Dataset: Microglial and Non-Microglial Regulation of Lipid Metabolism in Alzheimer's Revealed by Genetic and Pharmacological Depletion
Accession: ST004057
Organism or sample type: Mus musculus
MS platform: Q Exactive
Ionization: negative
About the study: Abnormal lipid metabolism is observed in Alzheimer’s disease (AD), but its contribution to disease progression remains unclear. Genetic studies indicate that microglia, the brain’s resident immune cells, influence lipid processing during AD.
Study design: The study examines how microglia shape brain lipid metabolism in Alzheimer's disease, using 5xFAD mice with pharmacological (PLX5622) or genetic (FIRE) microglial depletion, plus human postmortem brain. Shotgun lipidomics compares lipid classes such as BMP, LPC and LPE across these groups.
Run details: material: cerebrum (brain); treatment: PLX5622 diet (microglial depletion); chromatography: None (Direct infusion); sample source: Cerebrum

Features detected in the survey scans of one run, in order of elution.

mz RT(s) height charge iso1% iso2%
724.941 219 2.1e4 - - -
557.455 219 2.0e4 - - -
703.402 219 5.7e4 - - -
759.464 219 4.6e4 1 42 -
764.522 219 4.5e4 1 60 -
802.558 219 3.9e4 - - -
557.309 219 3.8e4 - - -
850.521 219 2.7e4 - - -
929.134 219 2.6e4 - - -
567.533 219 2.6e4 - - -
585.310 219 2.2e4 - - -
771.475 219 1.9e4 - - -
640.946 219 1.8e4 - - -
910.819 219 1.8e4 - - -
758.932 220 6.0e4 - - -
905.619 220 5.8e4 - - -
610.449 220 5.7e4 - - -
794.545 220 5.4e4 1 43 -
807.499 220 4.9e4 - - -
815.561 220 4.7e4 - - -
834.485 220 4.5e4 - - -
938.830 220 4.5e4 - - -
584.949 220 4.5e4 - - -
620.919 220 4.4e4 - - -
678.402 220 4.4e4 - - -
941.802 220 4.0e4 - - -
786.391 220 3.9e4 - - -
970.937 220 3.6e4 - - -
789.476 220 3.5e4 - - -
800.542 220 3.5e4 - - -
863.607 220 3.4e4 - - -
976.421 220 3.3e4 2 59 -
850.548 220 3.3e4 - - -
843.432 220 3.2e4 - - -
795.514 220 3.1e4 1 80 -
924.922 220 3.1e4 - - -
660.952 220 3.0e4 - - -
585.487 220 2.7e4 - - -
623.571 220 2.7e4 - - -
744.553 220 2.7e4 - - -
892.643 220 2.5e4 - - -
583.471 220 2.4e4 - - -
994.941 220 2.4e4 - - -
807.548 220 2.4e4 - - -
908.845 220 2.2e4 - - -
608.283 220 2.2e4 - - -
818.839 220 2.2e4 - - -
830.590 220 2.1e4 - - -
907.531 220 2.1e4 - - -
992.417 220 2.1e4 - - -
818.532 220 2.1e4 - - -
559.471 220 2.0e4 - - -
833.928 220 2.0e4 - - -
683.499 220 2.0e4 - - -
888.847 220 1.9e4 - - -
795.441 220 1.8e4 - - -
817.500 220 1.7e4 - - -
979.130 220 6.3e4 - - -
626.949 220 5.8e4 - - -
709.369 220 5.1e4 - - -
960.933 220 5.1e4 - - -
983.843 220 5.0e4 - - -
772.526 220 5.0e4 - - -
708.935 220 4.6e4 - - -
821.514 220 4.5e4 - - -
882.847 220 4.2e4 - - -
722.512 220 3.8e4 - - -
801.403 220 3.7e4 - - -
876.621 220 3.7e4 - - -
861.547 220 3.6e4 - - -
750.480 220 3.4e4 - - -
633.332 220 3.4e4 - - -
568.438 220 3.3e4 - - -
939.091 220 3.2e4 - - -
934.940 220 3.2e4 - - -
856.928 220 3.0e4 - - -
855.499 220 2.9e4 - - -
759.535 220 2.8e4 - - -
721.461 220 2.7e4 - - -
589.460 220 2.7e4 - - -
968.845 220 2.2e4 - - -
893.428 220 2.1e4 - - -
870.620 220 2.1e4 - - -
609.452 220 2.0e4 - - -
913.579 220 1.8e4 - - -
586.494 220 1.7e4 - - -
591.476 221 6.3e4 1 40 -
782.432 221 4.0e4 - - -
693.443 221 3.9e4 - - -
785.551 221 3.8e4 - - -
995.124 221 3.7e4 - - -
724.498 221 3.3e4 - - -
564.278 221 3.3e4 - - -
778.573 221 3.3e4 - - -
680.954 221 3.1e4 - - -
700.415 221 3.0e4 - - -
695.462 221 2.9e4 - - -
685.515 221 2.4e4 - - -
754.572 221 2.3e4 - - -
808.664 221 2.1e4 - - -
734.469 224 5.0e4 - - -
844.605 224 4.9e4 - - -
742.537 224 3.6e4 - - -
728.557 224 3.5e4 - - -
781.532 224 3.0e4 - - -
846.525 224 2.7e4 - - -
976.421 224 2.7e4 - - -
800.930 224 2.4e4 - - -
658.948 224 2.2e4 - - -
613.301 224 2.2e4 - - -
562.518 224 2.1e4 - - -
758.386 224 2.0e4 - - -
564.342 224 1.9e4 - - -
973.122 224 1.9e4 - - -
822.525 224 1.8e4 - - -
874.926 224 1.8e4 - - -
850.521 224 1.8e4 - - -
759.433 224 1.7e4 - - -
780.528 225 2.7e4 - - -
593.492 225 2.4e4 - - -
876.585 225 2.0e4 - - -
933.920 225 1.5e4 - - -
623.571 226 2.1e4 - - -
585.311 226 2.0e4 - - -
862.234 226 1.3e4 - - -
812.541 227 5.8e4 - - -
754.573 227 1.1e4 - - -
892.531 227 1.0e4 - - -
711.436 228 1.9e4 - - -
658.938 229 2.4e4 - - -
668.961 229 1.5e4 - - -
942.420 229 1.3e4 - - -
750.934 229 2.0e4 - - -
680.954 230 1.1e4 - - -
760.440 230 1.7e4 - - -
759.477 231 2.3e4 - - -
893.428 231 1.6e4 - - -
900.924 231 1.4e4 - - -
874.927 231 1.4e4 - - -
714.496 231 1.7e4 - - -
880.569 231 1.3e4 - - -
943.538 232 5.5e4 - - -
812.536 232 5.0e4 - - -
806.546 232 4.7e4 - - -
575.466 232 4.6e4 - - -
659.548 232 4.6e4 - - -
835.585 232 4.4e4 - - -
689.394 232 3.1e4 - - -
785.701 232 2.9e4 - - -
776.557 232 2.7e4 1 51 -
663.566 232 2.5e4 - - -
733.483 232 2.4e4 - - -
813.732 232 2.4e4 - - -
997.824 232 2.3e4 1 89 -
809.612 232 2.3e4 - - -
565.537 232 2.3e4 - - -
826.548 232 2.2e4 - - -
983.811 232 2.2e4 - - -
836.576 232 2.1e4 - - -
907.531 232 2.0e4 - - -
584.416 232 1.9e4 - - -
589.460 232 1.9e4 - - -
902.637 232 1.9e4 - - -
981.842 232 1.7e4 - - -
730.546 232 1.6e4 - - -
867.506 232 1.6e4 - - -
968.845 232 1.6e4 - - -
781.519 232 1.5e4 - - -
718.401 232 1.4e4 - - -
872.635 232 1.4e4 - - -
788.972 232 1.3e4 - - -
892.616 232 3.7e4 - - -
834.560 232 2.3e4 - - -
785.489 232 1.7e4 - - -
603.440 232 1.6e4 - - -
681.471 232 1.4e4 - - -
650.941 234 2.3e4 - - -
771.476 234 2.3e4 - - -
791.935 234 2.3e4 - - -
860.524 234 1.7e4 - - -
824.934 234 1.5e4 - - -
864.566 235 4.5e4 - - -
798.535 235 4.0e4 - - -
794.545 235 3.6e4 - - -
599.319 235 2.5e4 - - -
781.532 235 2.4e4 - - -
567.533 235 2.4e4 - - -
583.471 235 2.3e4 - - -
609.451 235 2.1e4 - - -
812.578 235 1.9e4 - - -
787.394 235 1.7e4 - - -
804.952 235 1.4e4 - - -
627.451 235 1.4e4 - - -
582.516 235 1.4e4 - - -
717.525 236 1.5e4 - - -
777.509 236 1.7e4 - - -
678.906 237 1.6e4 - - -
892.424 237 1.3e4 - - -
